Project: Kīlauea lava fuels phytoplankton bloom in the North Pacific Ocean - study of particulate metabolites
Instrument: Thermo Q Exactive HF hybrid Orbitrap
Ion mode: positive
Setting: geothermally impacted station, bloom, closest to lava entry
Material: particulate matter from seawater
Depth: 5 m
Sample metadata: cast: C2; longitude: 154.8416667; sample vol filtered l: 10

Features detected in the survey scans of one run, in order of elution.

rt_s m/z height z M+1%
55 175.0357 1.9e5 - -
55 239.0337 1.7e5 - -
55 227.1390 1.6e5 - -
55 125.0446 1.1e5 - -
55 251.0295 1.0e5 - -
55 301.9792 8.9e4 - -
55 196.1544 4.9e5 - -
55 169.0357 4.6e5 - -
55 113.0349 3.2e5 - -
55 220.0316 2.4e5 - -
55 260.1606 1.9e5 - -
55 212.1394 1.7e5 - -
55 224.0778 1.5e5 - -
55 267.9615 1.4e5 - -
55 195.1129 1.1e5 - -
55 315.9700 1.1e5 - -
55 157.0472 9.8e4 - -
55 139.0754 2.2e5 - -
55 187.0579 1.8e5 - -
55 241.1547 1.3e5 - -
55 185.1537 1.0e5 - -
55 102.0554 8.5e4 - -
55 158.9641 7.7e4 - -
55 179.1042 5.9e4 - -
56 190.0710 4.1e5 - -
56 288.2031 2.3e5 - -
56 234.0349 1.9e5 - -
56 172.1696 1.3e5 - -
56 129.9792 1.3e5 - -
56 156.0141 6.3e4 - -
56 214.9427 1.0e5 - -
56 109.0652 8.5e4 - -
56 191.1391 8.1e4 - -
56 328.8279 6.8e4 - -
56 144.0042 6.7e4 - -
56 294.8853 5.5e4 - -
56 233.0997 3.4e5 - -
56 248.8068 8.5e4 - -
56 364.8106 8.1e4 - -
56 394.8184 7.3e4 - -
56 209.1536 7.1e4 - -
56 354.0889 6.9e4 - -
56 312.7824 6.6e4 - -
56 386.7866 5.4e4 - -
57 202.9972 8.3e5 - -
57 416.1779 7.1e5 1 18
57 120.0238 5.7e5 - -
57 438.1598 2.7e5 - -
57 450.1390 2.1e5 - -
57 221.1398 2.0e5 - -
57 189.1234 1.6e5 - -
57 197.9920 1.3e5 - -
57 292.1423 1.2e5 - -
57 235.9068 1.1e5 - -
57 436.1443 1.1e5 - -
57 240.1092 9.9e4 - -
57 494.0886 9.0e4 - -
57 303.9019 8.6e4 - -
57 308.7627 8.1e4 - -
57 239.9167 6.8e4 - -
57 252.9405 6.7e4 - -
57 318.9751 6.7e4 - -
57 239.9666 6.6e4 - -
57 414.1622 2.3e5 - -
57 238.0936 1.4e5 - -
57 255.9874 9.7e4 - -
57 330.8630 9.2e4 - -
57 496.0865 9.1e4 - -
57 248.9525 8.8e4 - -
57 338.8568 7.2e4 - -
57 154.9802 6.8e4 - -
57 310.8626 5.8e4 - -
57 122.0603 3.4e5 - -
57 181.0717 1.2e5 - -
57 183.0741 1.2e5 - -
57 338.9597 8.3e4 - -
57 257.8887 7.2e4 - -
57 229.9378 5.8e4 - -
57 230.9218 5.3e4 - -
58 233.1245 2.5e5 - -
58 98.0605 7.5e4 - -
58 260.9560 5.6e4 - -
58 219.8915 5.5e4 - -
58 160.0205 5.2e4 - -
58 197.1223 2.5e5 - -
58 174.5267 8.5e4 - -
58 200.8771 8.2e4 - -
58 253.9378 8.2e4 - -
58 148.0726 8.1e4 - -
58 249.9456 8.1e4 - -
58 155.9935 7.9e4 - -
58 219.9293 7.8e4 - -
58 186.0277 7.3e4 - -
58 154.0134 7.1e4 - -
58 92.5228 6.8e4 - -
58 170.9936 5.8e4 - -
58 287.8965 5.7e4 - -
58 354.9373 5.4e4 - -
58 193.0653 5.0e4 - -
58 94.5462 5.7e5 - -
58 122.0602 2.9e5 - -
58 203.1391 2.7e5 - -
58 198.0623 2.1e5 - -
58 121.0651 9.4e4 - -
58 162.0023 7.9e4 - -
58 213.0774 7.6e4 - -
58 185.9420 6.3e4 - -
58 194.0098 6.3e4 - -
59 123.0439 7.4e5 - -
59 119.0494 3.9e5 - -
59 147.0441 2.8e5 - -
59 91.0548 2.5e5 - -
59 226.0451 2.1e5 - -
59 250.0561 1.1e5 - -
59 160.9822 1.0e5 - -
59 229.1548 1.0e5 - -
59 180.5745 8.8e4 - -
59 266.0337 7.9e4 - -
59 247.1154 7.9e4 - -
59 142.0098 7.2e4 - -
59 113.1077 6.4e4 - -
59 126.0055 5.7e4 - -
59 166.0725 1.8e5 - -
59 202.0336 1.7e5 - -
59 185.1649 1.3e5 - -
59 317.1709 1.1e5 - -
59 281.9200 5.7e4 - -
59 286.9495 5.3e4 - -
59 143.0679 3.7e5 - -
59 110.5220 1.3e5 - -
59 293.9615 6.7e4 - -
59 111.0124 5.4e4 - -
59 101.0281 5.0e4 - -
60 357.1657 7.0e5 1 15
60 161.5973 8.6e4 - -
60 262.9124 6.8e4 - -
60 120.0810 6.8e4 - -
60 316.1868 5.3e4 - -
60 213.9694 4.9e4 - -
60 261.1446 2.3e5 - -
60 272.9616 1.1e5 - -
60 204.9950 1.1e5 - -
60 215.1391 8.6e4 - -
60 175.1190 5.3e4 - -
60 218.9747 4.0e5 - -
60 216.0956 1.2e5 - -
60 180.5746 1.1e5 - -
60 233.8718 9.8e4 - -
60 168.9607 5.6e4 - -
60 159.4995 5.0e4 - -
60 182.5155 5.0e4 - -
60 169.9645 4.9e4 - -
61 110.5219 1.2e5 - -
61 94.5463 5.4e5 - -
61 186.1125 3.6e5 - -
61 244.0238 3.3e5 - -
61 93.0453 1.2e5 - -
61 193.9737 1.1e5 - -
61 161.0321 9.0e4 - -
61 95.5460 8.9e4 - -
61 155.9929 7.8e4 - -
61 200.0076 6.6e4 - -
61 210.8558 6.0e4 - -
61 130.0864 5.8e4 - -
61 118.9915 4.8e4 - -
61 285.1445 1.9e5 - -
61 282.0949 1.7e5 - -
61 216.0438 1.5e5 - -
61 280.9932 9.8e4 - -
61 170.9937 6.6e4 - -
61 273.0892 8.1e5 1 11
61 100.1125 5.2e5 - -
61 99.0142 8.0e4 - -
61 102.5328 7.7e4 - -
61 195.1016 6.9e4 - -
61 170.0965 5.2e4 - -
61 196.0068 5.0e4 - -
61 276.9334 4.4e4 - -
62 290.0860 6.4e5 1 13
62 160.1081 6.1e5 - -
62 269.1014 5.8e5 - -
62 122.0603 2.8e5 - -
62 269.0881 2.5e5 - -
62 162.0074 1.5e5 - -
62 336.0789 1.2e5 - -
62 352.0565 1.0e5 - -
62 141.0470 8.7e4 - -
62 384.0089 6.1e4 - -
62 171.0075 5.8e4 - -
62 241.9111 5.4e4 - -
62 286.1761 4.9e4 - -
62 222.0084 4.7e4 - -
62 114.9656 4.4e4 - -
62 120.0238 7.4e5 - -
62 291.0700 3.8e5 - -
62 199.1692 1.0e5 - -
62 180.5744 7.6e4 - -
62 223.0054 4.9e4 - -
62 196.0169 4.4e4 - -
62 158.1177 7.1e4 - -
62 161.0961 5.0e4 - -
62 215.9801 4.7e4 - -
62 133.9270 4.4e4 - -
63 332.9551 1.5e5 - -
63 180.5739 9.8e4 - -
63 257.9772 7.7e4 - -
63 222.1159 7.2e4 - -
63 233.9596 6.3e4 - -
63 153.0409 1.9e5 - -
63 186.1853 6.7e4 - -
63 133.0860 6.0e4 - -
63 310.8626 5.5e4 - -
63 112.0760 5.3e4 - -
63 240.1806 4.4e5 - -
63 221.0078 3.1e5 - -
63 212.1493 1.9e5 - -
63 187.0942 1.6e5 - -
63 233.0786 9.7e4 - -
63 247.9559 6.5e4 - -
63 214.0562 5.1e4 - -
63 219.8914 4.4e4 - -
63 375.0376 4.2e4 - -
64 301.1395 3.6e5 - -
64 110.5220 1.6e5 - -
64 220.9346 1.1e5 - -
64 226.9515 7.8e4 - -
64 159.0278 2.7e5 - -
64 146.1540 2.0e5 - -
64 165.0910 1.9e5 - -
64 182.1037 1.1e5 - -
64 138.0429 7.1e4 - -
64 190.0336 6.4e4 - -
64 198.9955 4.5e4 - -
64 184.0466 1.2e5 - -
64 127.0504 9.0e4 - -
64 209.1020 7.8e4 - -
64 184.8995 4.6e4 - -
65 157.0836 8.6e5 - -
65 120.0238 7.6e5 - -
65 231.0840 3.9e5 - -
65 196.0456 1.2e5 - -
65 199.1806 1.1e5 - -
65 212.0230 7.2e4 - -
65 135.1016 6.9e4 - -
65 210.9135 4.4e4 - -
65 277.1259 1.7e5 - -
65 203.9980 9.6e4 - -
65 121.0651 6.7e4 - -
65 128.0708 5.3e4 - -
65 262.9126 5.2e4 - -
65 113.1077 4.9e4 - -
65 186.9810 4.6e4 - -
65 181.1274 5.2e5 - -
65 164.1009 1.3e5 - -
65 166.0725 7.0e4 - -
65 228.1051 4.9e4 - -
66 306.0810 3.6e5 - -
66 219.1340 1.1e5 - -
66 343.1501 7.3e4 - -
66 167.5485 4.8e4 - -
66 241.1047 1.3e5 - -
66 297.8976 5.3e4 - -
66 101.0714 4.7e4 - -
66 112.0509 4.7e4 - -
66 275.8889 4.6e4 - -
66 111.0124 4.4e4 - -
66 101.0282 4.4e4 - -
66 186.0387 1.4e5 - -
66 217.1546 9.5e4 - -
66 129.0547 5.0e4 - -
67 165.0910 2.4e5 - -
67 276.1079 1.0e5 - -
67 294.1813 6.8e4 - -
67 193.0653 5.4e4 - -
67 318.1661 5.3e4 - -
67 298.0898 5.1e4 - -
67 117.9548 4.3e4 - -
67 296.1136 1.7e5 - -
67 253.1183 5.3e4 - -
67 215.9935 5.0e4 - -
67 127.1249 2.5e5 - -
67 173.1303 2.3e5 - -
67 189.1234 1.5e5 - -
67 246.1450 7.8e4 - -
67 109.0923 5.9e4 - -
68 226.1439 5.7e4 - -
68 210.9057 4.1e4 - -
68 228.1207 5.9e5 1 9
68 103.0547 2.7e5 - -
68 99.0141 8.6e4 - -
68 93.0704 7.9e4 - -
68 107.0496 6.3e4 - -
68 247.1290 5.0e4 - -
68 110.5220 1.3e5 - -
68 180.5746 9.1e4 - -
68 188.1281 6.0e4 - -
68 102.5328 5.2e4 - -
68 213.1849 4.9e4 - -
68 172.9909 4.5e4 - -
69 152.9831 7.4e4 - -
69 135.0805 6.9e4 - -
69 116.1437 4.0e4 - -
69 176.9916 4.0e4 - -
69 165.0911 2.8e5 - -
69 230.0595 1.2e5 - -
69 200.1282 5.9e4 - -
69 220.1181 5.7e4 - -
69 162.0149 5.1e4 - -
69 200.9914 4.0e4 - -
69 110.5220 1.2e5 - -
69 260.1606 1.1e5 - -
70 120.0238 8.7e5 - -
70 285.1446 4.3e5 1 14
70 246.1701 1.5e5 - -
70 250.0936 4.7e4 - -
70 223.0941 4.5e5 1 13
70 183.1017 3.3e5 - -
70 162.0775 7.8e4 - -
70 253.1067 5.3e4 - -
70 122.0603 2.8e5 - -
70 119.0858 1.7e5 - -
70 147.0805 1.2e5 - -
70 183.9885 6.3e4 - -
70 180.0445 4.0e4 - -
71 123.0807 1.3e5 - -
71 181.1223 6.6e4 - -
71 135.0442 4.2e4 - -
71 94.5464 2.9e5 - -
71 203.1392 1.6e5 - -
71 110.5220 1.1e5 - -
71 130.0236 5.0e4 - -
71 187.0942 6.0e4 - -
72 249.9457 5.6e4 - -
72 128.1072 4.3e4 - -
72 293.9615 4.2e4 - -
72 119.0607 4.9e4 - -
72 195.1380 4.5e4 - -
72 159.9635 4.3e4 - -
72 120.9811 1.8e5 - -
72 233.1497 7.2e4 - -
72 99.0141 7.2e4 - -
72 181.0973 6.1e4 - -
72 152.1282 5.5e4 - -
72 97.0289 5.1e4 - -
72 156.0142 3.8e4 - -
73 168.5650 4.5e5 2 11
73 180.1595 1.3e5 - -
73 117.0913 1.0e5 - -
73 110.5219 1.0e5 - -
73 227.2007 3.9e4 - -
73 180.0730 7.5e5 - -
73 231.1162 7.5e5 1 11
73 176.5538 3.3e5 - -
73 149.9404 2.7e5 - -
73 90.9482 1.0e5 - -
73 255.0111 8.3e4 - -
73 214.9006 7.7e4 - -
73 252.0456 7.6e4 - -
73 140.5337 6.1e4 - -
73 341.1018 5.7e4 - -
73 331.0730 5.2e4 - -
73 184.5400 5.0e4 - -
73 219.0474 5.4e5 1 15
73 323.0912 1.6e5 - -
73 215.0868 1.4e5 - -
73 151.9374 9.4e4 - -
73 322.1876 9.3e4 - -
73 213.2832 7.7e4 - -
73 354.0333 7.1e4 - -
73 169.5638 6.6e4 - -
73 382.8374 4.7e4 - -
73 201.0734 4.6e4 - -
73 186.1854 4.3e4 - -
74 137.0459 2.3e5 - -
74 177.0546 2.1e5 - -
74 298.0421 5.4e4 - -
74 332.1817 4.9e4 - -
74 297.1923 4.6e4 - -
74 262.0496 3.1e5 - -
74 180.5748 1.0e5 - -
74 239.0336 9.3e4 - -
74 116.9722 8.0e4 - -
74 238.0674 7.8e4 - -
74 195.1017 5.3e4 - -
74 216.9396 4.5e4 - -
74 94.5466 2.6e5 - -
74 125.9612 4.4e4 - -
75 142.9964 6.7e4 - -
75 135.1169 6.1e4 - -
75 161.0961 5.3e4 - -
75 239.1028 4.4e4 - -
75 114.9718 1.5e5 - -
75 195.9588 1.4e5 - -
75 110.5220 1.2e5 - -
75 166.9432 6.2e4 - -
75 167.0702 5.7e4 - -
75 183.1379 5.0e4 - -
75 172.1526 4.1e4 - -
75 167.1431 4.0e4 - -
75 210.0584 4.0e5 - -
